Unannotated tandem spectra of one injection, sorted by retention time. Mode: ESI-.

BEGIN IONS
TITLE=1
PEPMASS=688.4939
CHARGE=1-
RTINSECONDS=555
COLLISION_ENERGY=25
78.9582 36
122.9846 5
168.0429 100
169.0466 13
END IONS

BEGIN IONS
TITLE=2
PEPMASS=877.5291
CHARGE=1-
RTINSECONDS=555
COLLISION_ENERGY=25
78.9583 2
146.9612 5
152.9959 2
168.0433 12
174.9561 25
224.0700 6
229.1972 8
230.2011 4
281.2496 98
282.2528 55
283.2441 39
283.2780 3
284.2476 31
327.2344 100
328.2378 75
328.2826 3
488.3168 2
489.3264 2
506.3272 14
507.3307 13
816.5551 4
817.5616 93
END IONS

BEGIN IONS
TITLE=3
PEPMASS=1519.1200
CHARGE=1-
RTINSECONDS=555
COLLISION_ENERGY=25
78.9584 6
110.8171 8
112.9848 100
121.2622 5
131.4731 7
133.1831 6
208.9213 5
281.2483 7
301.9042 11
368.4525 7
687.5494 28
688.5527 34
END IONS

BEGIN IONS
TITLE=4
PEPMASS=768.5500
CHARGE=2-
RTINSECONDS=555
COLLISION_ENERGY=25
78.9581 42
168.0426 35
227.2035 21
253.2176 56
255.2332 17
256.2359 17
267.2340 34
281.2479 15
283.2649 61
284.2700 19
303.2346 35
304.2380 25
305.2487 22
327.2336 28
419.2602 20
437.2668 19
687.5464 100
688.5516 66
700.4982 43
716.5269 24
747.5004 21
768.5571 60
END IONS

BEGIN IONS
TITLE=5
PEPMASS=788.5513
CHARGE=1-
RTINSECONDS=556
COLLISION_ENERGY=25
78.9581 10
168.0427 12
239.2014 37
241.2180 27
253.2180 70
255.2342 27
259.2431 9
265.2178 80
267.2337 69
279.2333 65
281.2503 48
282.2538 9
293.2502 10
296.2696 8
301.2178 16
303.2336 63
305.2510 29
307.2654 11
327.2355 14
329.2506 16
728.3901 9
728.5281 100
END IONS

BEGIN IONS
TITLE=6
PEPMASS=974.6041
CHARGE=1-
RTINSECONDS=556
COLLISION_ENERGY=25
112.9849 100
152.0733 3
174.9556 6
386.7630 3
643.7231 4
831.1294 3
860.6183 18
882.5978 4
END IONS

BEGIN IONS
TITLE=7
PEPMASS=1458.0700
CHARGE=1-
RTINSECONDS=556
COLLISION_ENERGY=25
190.1110 7
227.2020 100
228.2045 36
255.2343 83
256.2361 47
301.9778 8
690.5103 50
691.5132 85
692.5179 36
766.4697 7
923.0043 8
1051.1580 8
END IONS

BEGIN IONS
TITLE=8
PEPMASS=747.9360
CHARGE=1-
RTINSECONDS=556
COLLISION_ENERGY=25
78.9581 11
152.9957 2
168.0428 28
283.2654 5
284.2678 1
419.2572 1
687.5475 100
688.5513 30
END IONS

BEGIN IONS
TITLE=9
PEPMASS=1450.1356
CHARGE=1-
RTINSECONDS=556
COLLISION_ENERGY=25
78.9583 4
168.0430 7
198.2552 1
318.9378 1
687.5479 100
688.5459 2
747.5598 2
1060.6320 1
END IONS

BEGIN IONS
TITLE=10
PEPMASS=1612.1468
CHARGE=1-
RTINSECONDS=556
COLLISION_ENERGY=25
84.2135 5
89.0234 23
101.0237 19
113.0235 14
119.0344 11
143.0353 8
146.9605 7
152.9952 5
161.0452 7
174.9555 26
179.0558 12
227.2016 36
255.2338 33
301.9515 14
536.5062 8
687.5458 6
688.5531 15
689.5555 7
690.5137 37
698.5650 9
860.6141 100
886.9194 6
END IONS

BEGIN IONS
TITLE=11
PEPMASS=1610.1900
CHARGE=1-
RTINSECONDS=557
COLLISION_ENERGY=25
78.9531 5
78.9582 13
89.0232 5
92.7363 5
113.0238 5
146.9609 8
168.0431 14
174.9560 22
227.2015 11
281.2497 20
327.2339 9
631.4962 7
687.5468 100
688.5521 71
716.5051 8
818.5532 6
835.5405 7
836.5383 7
860.6117 17
861.6132 19
1450.2229 7
1543.9755 7
END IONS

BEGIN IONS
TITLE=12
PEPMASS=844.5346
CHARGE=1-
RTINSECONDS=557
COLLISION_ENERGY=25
79.6275 1
81.3025 1
112.9849 100
115.6134 1
196.3835 1
200.8845 1
217.5585 1
716.5159 2
END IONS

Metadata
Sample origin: Homo sapiens
Mass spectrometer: ABI Sciex 6600 TripleTOF
Study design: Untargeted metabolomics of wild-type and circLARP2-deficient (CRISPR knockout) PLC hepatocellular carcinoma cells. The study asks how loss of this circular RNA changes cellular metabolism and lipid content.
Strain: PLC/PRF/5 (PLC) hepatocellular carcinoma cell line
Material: Cultured cells
Genotype: wild type
Sample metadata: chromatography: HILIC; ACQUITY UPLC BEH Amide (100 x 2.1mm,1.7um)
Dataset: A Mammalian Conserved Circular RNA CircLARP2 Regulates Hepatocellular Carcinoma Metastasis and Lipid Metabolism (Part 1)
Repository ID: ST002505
